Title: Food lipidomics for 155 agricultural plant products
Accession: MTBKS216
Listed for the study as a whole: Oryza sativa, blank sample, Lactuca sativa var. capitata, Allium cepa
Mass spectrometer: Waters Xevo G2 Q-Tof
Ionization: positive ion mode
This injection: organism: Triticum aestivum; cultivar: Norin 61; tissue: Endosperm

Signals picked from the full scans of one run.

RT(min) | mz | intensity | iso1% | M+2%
11.90 | 444.3998 | 1.2e3 | - | -
11.90 | 413.2629 | 1.1e3 | - | -
11.90 | 211.1331 | 7.1e2 | - | -
11.90 | 137.0947 | 6.8e2 | - | -
11.91 | 199.1699 | 8.2e2 | - | -
11.91 | 441.2962 | 7.3e2 | - | -
11.91 | 1017.9472 | 8.2e2 | 74 | -
11.91 | 115.0750 | 7.4e2 | - | -
11.92 | 990.9569 | 7.0e2 | - | -
11.92 | 170.0914 | 6.9e2 | - | -
11.92 | 231.1667 | 5.8e2 | - | -
11.92 | 371.3239 | 6.2e2 | - | -
11.93 | 155.1077 | 6.3e2 | - | -
11.93 | 114.0925 | 6.9e2 | - | -
11.93 | 253.1794 | 5.9e2 | - | -
11.93 | 183.1022 | 1.5e3 | - | -
11.93 | 201.1154 | 6.7e2 | - | -
11.94 | 413.2686 | 9.8e2 | 20 | -
11.94 | 157.0880 | 8.1e2 | - | -
11.94 | 449.3500 | 6.6e2 | - | -
11.95 | 449.3385 | 9.9e2 | - | -
11.95 | 255.1601 | 6.2e2 | - | -
11.95 | 213.1497 | 5.8e2 | - | -
11.96 | 193.1433 | 1.4e3 | - | -
11.96 | 195.1242 | 6.7e2 | - | -
11.97 | 227.1280 | 9.9e2 | - | -
11.97 | 103.1124 | 1.6e3 | - | -
11.97 | 399.3468 | 1.5e3 | - | -
11.97 | 1016.9585 | 1.5e3 | - | -
11.97 | 195.1299 | 6.0e2 | - | -
11.97 | 393.2813 | 8.3e2 | - | -
11.97 | 444.4079 | 7.8e2 | - | -
11.98 | 237.1725 | 7.2e2 | - | -
11.98 | 399.3446 | 1.1e3 | - | -
11.98 | 128.1110 | 7.4e2 | - | -
11.98 | 123.0763 | 6.5e2 | - | -
11.99 | 338.3370 | 6.8e2 | - | -
11.99 | 199.1731 | 6.8e2 | - | -
12.00 | 1017.9606 | 1.3e3 | 69 | -
12.00 | 413.2699 | 8.4e2 | - | -
12.00 | 371.3125 | 9.0e2 | - | -
12.00 | 117.0903 | 7.8e2 | - | -
12.00 | 227.1331 | 9.3e2 | - | -
12.01 | 441.3028 | 5.8e2 | - | -
12.01 | 293.1919 | 6.7e2 | - | -
12.01 | 422.3377 | 6.3e2 | - | -
12.02 | 1042.9792 | 6.7e2 | - | -
12.02 | 229.1991 | 6.4e2 | - | -
12.02 | 166.9537 | 7.3e2 | - | -
12.02 | 226.1819 | 6.5e2 | - | -
12.02 | 171.1026 | 6.1e2 | - | -
12.03 | 422.2870 | 8.2e2 | - | -
12.03 | 185.0804 | 5.9e2 | - | -
12.03 | 209.1167 | 5.9e2 | - | -
12.03 | 444.4084 | 7.2e2 | - | -
12.04 | 237.1700 | 7.2e2 | - | -
12.04 | 1042.9683 | 1.0e3 | - | -
12.04 | 413.2689 | 9.7e2 | - | -
12.04 | 445.4063 | 7.9e2 | - | -
12.04 | 195.1223 | 5.8e2 | - | -
12.05 | 444.4014 | 1.2e3 | - | -
12.05 | 421.3283 | 7.1e2 | - | -
12.06 | 428.3895 | 5.9e2 | - | -
12.06 | 156.1153 | 5.9e2 | - | -
12.07 | 1016.9709 | 1.2e3 | - | -
12.07 | 151.0975 | 1.1e3 | - | -
12.07 | 898.7924 | 6.2e2 | - | -
12.07 | 227.2030 | 6.7e2 | - | -
12.08 | 1016.9248 | 7.8e2 | - | -
12.08 | 244.1529 | 6.9e2 | - | -
12.08 | 183.1018 | 1.5e3 | - | -
12.08 | 195.1220 | 9.7e2 | - | -
12.08 | 155.1083 | 9.3e2 | - | -
12.08 | 193.1420 | 7.3e2 | - | -
12.09 | 167.0351 | 6.1e2 | - | -
12.09 | 1042.9553 | 5.8e2 | - | -
12.09 | 399.3495 | 1.3e3 | - | -
12.10 | 371.3176 | 1.3e3 | - | -
12.10 | 102.0919 | 6.6e2 | - | -
12.10 | 207.1577 | 6.2e2 | - | -
12.11 | 141.0902 | 8.2e2 | - | -
12.11 | 215.1260 | 7.5e2 | - | -
12.11 | 253.1841 | 6.2e2 | - | -
12.11 | 171.1483 | 1.1e3 | - | -
12.11 | 211.1363 | 1.0e3 | - | -
12.12 | 193.1451 | 1.2e3 | - | -
12.12 | 157.0854 | 1.0e3 | - | -
12.12 | 420.3024 | 8.9e2 | - | -
12.12 | 269.1376 | 5.9e2 | - | -
12.12 | 167.1037 | 6.9e2 | - | -
12.13 | 211.1338 | 8.2e2 | - | -
12.13 | 195.1246 | 7.6e2 | - | -
12.13 | 229.1449 | 6.4e2 | - | -
12.14 | 149.0249 | 1.8e3 | - | -
12.14 | 143.1173 | 7.0e2 | - | -
12.14 | 102.0895 | 6.5e2 | - | -
12.15 | 157.0894 | 8.3e2 | - | -
12.15 | 102.0927 | 6.5e2 | - | -
12.15 | 517.3014 | 9.4e2 | - | -
12.16 | 171.1429 | 1.0e3 | - | -
12.16 | 449.3322 | 7.4e2 | - | -
12.16 | 139.0475 | 7.1e2 | - | -
12.16 | 245.1382 | 5.9e2 | - | -
12.16 | 436.3438 | 5.8e2 | - | -
12.16 | 327.0811 | 7.2e2 | - | -
12.16 | 309.2289 | 6.2e2 | - | -
12.17 | 255.1604 | 5.9e2 | - | -
12.17 | 420.3161 | 1.8e3 | - | -
12.17 | 293.1888 | 9.1e2 | - | -
12.17 | 167.1090 | 7.5e2 | - | -
12.17 | 428.3810 | 7.2e2 | - | -
12.17 | 450.3518 | 6.9e2 | - | -
12.18 | 399.3507 | 1.1e3 | - | -
12.18 | 309.2256 | 8.2e2 | - | -
12.18 | 195.1259 | 7.8e2 | - | -
12.19 | 213.1097 | 7.2e2 | - | -
12.19 | 190.9581 | 1.6e3 | - | -
12.19 | 205.0861 | 8.6e2 | - | -
12.19 | 207.1610 | 6.7e2 | - | -
12.20 | 227.1286 | 1.1e3 | - | -
12.20 | 244.1899 | 7.5e2 | - | -
12.20 | 193.1435 | 1.4e3 | - | -
12.20 | 179.1222 | 7.5e2 | - | -
12.20 | 211.1368 | 6.5e2 | - | -
12.20 | 413.2603 | 6.1e2 | - | -
12.21 | 114.0912 | 6.5e2 | - | -
12.21 | 413.2681 | 9.6e2 | - | -
12.21 | 449.3435 | 9.2e2 | - | -
12.21 | 185.1169 | 8.6e2 | - | -
12.21 | 217.1073 | 8.5e2 | - | -
12.21 | 181.1242 | 6.2e2 | - | -
12.22 | 309.2296 | 5.9e2 | - | -
12.23 | 171.1506 | 1.3e3 | - | -
12.23 | 399.3456 | 1.4e3 | - | -
12.23 | 211.1301 | 8.0e2 | - | -
12.23 | 171.1061 | 6.8e2 | - | -
12.24 | 428.3724 | 6.3e2 | - | -
12.24 | 147.9356 | 1.5e3 | - | -
12.24 | 114.0935 | 6.5e2 | - | -
12.24 | 413.2549 | 6.0e2 | - | -
12.26 | 190.9564 | 1.4e3 | - | -
12.26 | 229.1995 | 5.9e2 | - | -
12.26 | 119.0895 | 5.8e2 | - | -
12.26 | 399.3525 | 9.3e2 | - | -
12.26 | 267.1270 | 7.2e2 | - | -
12.26 | 898.7994 | 5.8e2 | - | -
12.27 | 169.0838 | 1.6e3 | - | -
12.27 | 420.3214 | 1.5e3 | - | -
12.27 | 207.1605 | 6.4e2 | - | -
12.27 | 123.0814 | 8.0e2 | - | -
12.27 | 185.1200 | 5.9e2 | - | -
12.28 | 193.1404 | 1.2e3 | - | -
12.28 | 227.1325 | 1.1e3 | - | -
12.28 | 211.1348 | 8.0e2 | - | -
12.29 | 875.7903 | 1.1e3 | - | -
12.29 | 896.7736 | 7.4e2 | - | -
12.29 | 139.0462 | 8.8e2 | - | -
12.30 | 157.0898 | 8.5e2 | - | -
12.30 | 444.4051 | 7.7e2 | - | -
12.30 | 433.3329 | 7.2e2 | - | -
12.30 | 235.1497 | 6.7e2 | - | -
12.30 | 309.2274 | 8.4e2 | - | -
12.30 | 449.3537 | 6.5e2 | - | -
12.30 | 519.2863 | 6.0e2 | - | -
12.30 | 420.3155 | 1.2e3 | - | -
12.30 | 227.1269 | 1.0e3 | - | -
12.30 | 127.1139 | 8.7e2 | - | -
12.30 | 171.1032 | 6.9e2 | - | -
12.31 | 141.1263 | 9.4e2 | - | -
12.32 | 195.1243 | 8.9e2 | - | -
12.32 | 413.2700 | 8.3e2 | - | -
12.32 | 171.1391 | 1.0e3 | - | -
12.32 | 371.3097 | 7.4e2 | - | -
12.33 | 103.1152 | 1.1e3 | - | -
12.33 | 251.1857 | 1.7e3 | - | -
12.33 | 165.0943 | 7.7e2 | - | -
12.34 | 449.3339 | 9.0e2 | - | -
12.34 | 163.1336 | 5.9e2 | - | -
12.34 | 211.1341 | 9.0e2 | - | -
12.35 | 205.0868 | 9.0e2 | - | -
12.35 | 237.1761 | 6.2e2 | - | -
12.35 | 293.1854 | 5.9e2 | - | -
12.35 | 115.0749 | 7.2e2 | - | -
12.35 | 171.1570 | 6.7e2 | - | -
12.35 | 166.9580 | 6.7e2 | - | -
12.36 | 279.1635 | 1.8e3 | - | -
12.36 | 190.9583 | 1.6e3 | - | -
12.36 | 169.0864 | 1.1e3 | - | -
12.36 | 428.3787 | 9.3e2 | - | -
12.36 | 213.1129 | 6.4e2 | - | -
12.36 | 199.1341 | 6.7e2 | - | -
12.36 | 164.9553 | 5.8e2 | - | -
12.37 | 227.1300 | 9.6e2 | - | -
12.37 | 260.1502 | 6.8e2 | - | -
12.37 | 327.0027 | 6.5e2 | - | -
12.38 | 399.3396 | 1.6e3 | 30 | -
12.38 | 183.0989 | 8.3e2 | - | -
12.39 | 193.1403 | 1.2e3 | - | -
12.39 | 413.2614 | 7.6e2 | - | -
12.39 | 171.1475 | 9.3e2 | - | -
12.39 | 157.0904 | 6.2e2 | - | -
12.40 | 444.3967 | 1.0e3 | - | -
12.40 | 155.1059 | 9.9e2 | - | -
12.40 | 450.3504 | 7.2e2 | - | -
12.40 | 900.8139 | 6.7e2 | - | -
12.40 | 153.0874 | 9.0e2 | - | -
12.40 | 185.1174 | 6.0e2 | - | -
12.40 | 195.1230 | 9.2e2 | - | -
12.41 | 183.1025 | 1.1e3 | - | -
12.41 | 371.3211 | 7.4e2 | - | -
12.42 | 293.1896 | 7.8e2 | - | -
12.42 | 139.0400 | 7.5e2 | - | -
12.42 | 130.0519 | 6.6e2 | - | -
12.43 | 207.1596 | 7.0e2 | - | -
12.43 | 115.0790 | 6.5e2 | - | -
12.43 | 119.0903 | 7.0e2 | - | -
12.44 | 193.1439 | 1.3e3 | - | -
12.44 | 139.0458 | 1.1e3 | - | -
12.44 | 227.1307 | 9.5e2 | - | -
12.44 | 371.3092 | 7.7e2 | - | -
12.44 | 193.1460 | 1.2e3 | - | -
12.44 | 114.0928 | 9.5e2 | - | -
12.44 | 157.0884 | 7.3e2 | - | -
12.45 | 444.4063 | 7.5e2 | - | -
12.46 | 103.1129 | 1.3e3 | - | -
12.46 | 130.1585 | 6.8e2 | - | -
12.47 | 171.1475 | 1.2e3 | - | -
12.47 | 413.2725 | 6.2e2 | - | -
12.47 | 175.0982 | 5.9e2 | - | -
12.47 | 444.3986 | 9.0e2 | - | -
12.47 | 129.1031 | 1.5e3 | - | -
12.47 | 393.2853 | 9.2e2 | - | -
12.47 | 155.1090 | 6.6e2 | - | -
12.48 | 171.1518 | 1.2e3 | - | -
12.48 | 111.0920 | 7.7e2 | - | -
12.48 | 201.1155 | 7.0e2 | - | -
12.48 | 151.0980 | 1.1e3 | - | -
12.49 | 211.1356 | 8.0e2 | - | -
12.49 | 229.1464 | 6.1e2 | - | -
12.49 | 400.3469 | 8.9e2 | - | -
12.49 | 449.3460 | 8.2e2 | - | -
12.50 | 227.1272 | 1.1e3 | - | -
12.50 | 139.0793 | 8.0e2 | - | -
12.50 | 166.9566 | 7.5e2 | - | -
12.50 | 226.1764 | 9.4e2 | - | -
12.50 | 169.0842 | 1.0e3 | - | -
12.50 | 103.1147 | 8.2e2 | - | -
12.50 | 226.1830 | 6.5e2 | - | -
12.50 | 114.0891 | 5.8e2 | - | -
12.51 | 371.3149 | 1.2e3 | - | -
12.51 | 205.0864 | 9.5e2 | - | -
12.51 | 293.1997 | 7.2e2 | - | -
12.51 | 188.9585 | 1.6e3 | - | -
12.51 | 288.1794 | 7.4e2 | - | -
12.51 | 123.9325 | 6.4e2 | - | -
12.52 | 190.9551 | 1.6e3 | - | -
12.52 | 171.1470 | 7.7e2 | - | -
12.53 | 251.1863 | 1.8e3 | - | -
12.53 | 237.1753 | 6.4e2 | - | -
12.53 | 211.1370 | 9.7e2 | - | -
12.53 | 420.3328 | 8.4e2 | - | -
12.53 | 260.1516 | 7.9e2 | - | -
12.53 | 102.0919 | 7.3e2 | - | -
12.54 | 157.0854 | 6.1e2 | - | -
12.54 | 167.1053 | 5.8e2 | - | -
12.54 | 190.9608 | 1.3e3 | - | -
12.54 | 399.3453 | 1.3e3 | - | -
12.54 | 283.2625 | 6.1e2 | - | -
12.55 | 428.3830 | 1.1e3 | - | -
12.55 | 449.3395 | 8.7e2 | - | -
12.55 | 808.7281 | 6.0e2 | - | -
12.55 | 449.3308 | 6.8e2 | - | -
12.56 | 171.1462 | 1.2e3 | - | -
12.56 | 190.9573 | 1.2e3 | - | -
12.56 | 211.1337 | 1.1e3 | - | -
12.56 | 413.2601 | 1.0e3 | - | -
12.57 | 151.0973 | 1.1e3 | - | -
12.57 | 188.9524 | 1.1e3 | - | -
12.57 | 123.0852 | 9.5e2 | - | -
12.57 | 413.2653 | 6.7e2 | - | -
12.57 | 199.1002 | 7.3e2 | - | -
12.57 | 428.3760 | 7.5e2 | - | -
12.57 | 267.1554 | 5.8e2 | - | -
12.58 | 183.1034 | 7.9e2 | - | -
12.58 | 485.4305 | 7.9e2 | - | -
12.58 | 139.0425 | 6.7e2 | - | -
12.58 | 288.1723 | 8.1e2 | - | -
12.58 | 123.0798 | 6.2e2 | - | -
12.60 | 199.1623 | 8.2e2 | - | -
12.61 | 130.1609 | 9.4e2 | - | -
12.61 | 195.1036 | 6.7e2 | - | -
12.61 | 293.1756 | 6.3e2 | - | -
12.62 | 195.1248 | 1.0e3 | - | -
12.62 | 227.1298 | 1.2e3 | - | -
12.62 | 400.3587 | 9.4e2 | - | -
12.62 | 309.2268 | 6.5e2 | - | -
12.62 | 111.0823 | 6.0e2 | - | -
12.63 | 405.2571 | 5.8e2 | - | -
12.63 | 169.0883 | 1.1e3 | - | -
12.64 | 227.1318 | 1.2e3 | - | -
12.64 | 444.4141 | 1.1e3 | - | -
12.64 | 269.2473 | 9.2e2 | - | -
12.64 | 267.1552 | 1.0e3 | - | -
12.64 | 413.2689 | 6.5e2 | - | -
12.65 | 371.3203 | 7.2e2 | - | -
12.65 | 190.9598 | 1.4e3 | - | -
12.65 | 193.1442 | 1.4e3 | - | -
12.65 | 173.0832 | 6.1e2 | - | -
12.66 | 188.9596 | 1.5e3 | - | -
12.66 | 279.1563 | 1.3e3 | - | -
12.66 | 157.0888 | 7.4e2 | - | -
12.66 | 517.2959 | 6.0e2 | - | -
12.67 | 427.3782 | 1.5e3 | - | -
12.68 | 309.2217 | 7.4e2 | - | -
12.68 | 213.1126 | 5.9e2 | - | -
12.68 | 171.1054 | 5.9e2 | - | -
12.69 | 183.1010 | 9.9e2 | - | -
12.69 | 276.1432 | 6.4e2 | - | -
12.69 | 295.1908 | 6.1e2 | - | -
12.69 | 166.9633 | 6.9e2 | - | -
12.69 | 255.1587 | 7.2e2 | - | -
12.70 | 141.0971 | 6.4e2 | - | -
12.70 | 111.0830 | 6.0e2 | - | -
12.70 | 139.0447 | 6.0e2 | - | -
12.70 | 209.1174 | 5.8e2 | - | -
12.71 | 211.1383 | 9.1e2 | - | -
12.71 | 371.3130 | 6.2e2 | - | -
12.71 | 399.3391 | 1.1e3 | - | -
12.71 | 195.1331 | 7.1e2 | - | -
12.71 | 201.1133 | 6.9e2 | - | -
12.71 | 157.0882 | 6.1e2 | - | -
12.71 | 197.1199 | 5.8e2 | - | -
12.72 | 129.1080 | 1.1e3 | - | -
12.72 | 185.1197 | 7.7e2 | - | -
12.72 | 267.1191 | 7.7e2 | - | -
12.72 | 115.0764 | 6.0e2 | - | -
12.73 | 225.1121 | 6.5e2 | - | -
12.73 | 449.3444 | 7.4e2 | - | -
12.73 | 169.1226 | 6.7e2 | - | -
12.74 | 155.1084 | 7.4e2 | - | -
12.74 | 211.0992 | 5.9e2 | - | -
12.75 | 183.0976 | 7.2e2 | - | -
12.75 | 223.1346 | 6.4e2 | - | -
12.75 | 169.0888 | 1.7e3 | - | -
12.75 | 193.1446 | 1.3e3 | - | -
12.76 | 227.1684 | 6.6e2 | - | -
12.76 | 420.3216 | 6.3e2 | - | -
12.76 | 279.1582 | 1.6e3 | - | -
12.76 | 207.1607 | 6.4e2 | - | -
12.77 | 195.1223 | 6.5e2 | - | -
12.77 | 157.0894 | 7.0e2 | - | -
12.78 | 171.1523 | 1.3e3 | - | -
12.78 | 125.9333 | 6.0e2 | - | -
12.78 | 293.1757 | 7.3e2 | - | -
12.79 | 139.0471 | 6.3e2 | - | -
12.79 | 182.1905 | 6.0e2 | - | -
12.79 | 141.0928 | 6.5e2 | - | -
12.79 | 195.1368 | 5.8e2 | - | -
12.79 | 413.2684 | 7.3e2 | - | -
12.79 | 309.2244 | 6.2e2 | - | -
12.80 | 211.1338 | 1.1e3 | - | -
12.80 | 167.1055 | 6.7e2 | - | -
12.80 | 239.1297 | 7.7e2 | - | -
12.80 | 255.1599 | 6.5e2 | - | -
12.81 | 279.1623 | 1.5e3 | - | -
12.81 | 183.1042 | 1.4e3 | - | -
12.81 | 151.0989 | 8.0e2 | - | -
12.81 | 179.1135 | 5.9e2 | - | -
12.82 | 151.0948 | 7.3e2 | - | -
12.82 | 123.0848 | 5.8e2 | - | -
12.82 | 169.0868 | 1.5e3 | - | -
12.82 | 116.1062 | 7.1e2 | - | -
12.82 | 157.0874 | 7.0e2 | - | -
12.82 | 251.1863 | 1.3e3 | - | -
12.82 | 260.1525 | 1.2e3 | - | -
12.82 | 269.1725 | 7.9e2 | - | -
12.82 | 199.0974 | 6.5e2 | - | -
12.83 | 419.3181 | 9.2e2 | - | -
12.84 | 245.1429 | 7.3e2 | - | -
12.84 | 195.1253 | 9.7e2 | - | -
12.84 | 111.0859 | 9.0e2 | - | -
12.84 | 241.1497 | 8.0e2 | - | -
12.84 | 113.0641 | 5.9e2 | - | -
12.85 | 151.1150 | 6.8e2 | - | -
12.85 | 193.1452 | 6.6e2 | - | -
12.85 | 211.0966 | 6.0e2 | - | -
12.85 | 183.1010 | 1.5e3 | - | -
12.85 | 166.9566 | 7.9e2 | - | -
12.85 | 119.0892 | 7.7e2 | - | -
12.85 | 139.0515 | 7.0e2 | - | -
12.85 | 244.1540 | 6.6e2 | - | -
12.85 | 255.1963 | 6.2e2 | - | -
12.85 | 246.1689 | 9.0e2 | - | -
12.85 | 251.1321 | 6.4e2 | - | -
12.86 | 211.1326 | 1.4e3 | - | -
12.86 | 288.1852 | 8.1e2 | - | -
12.86 | 304.1866 | 6.8e2 | - | -
12.87 | 225.1123 | 1.0e3 | - | -
12.87 | 187.0998 | 6.6e2 | - | -
12.87 | 213.1144 | 9.1e2 | - | -
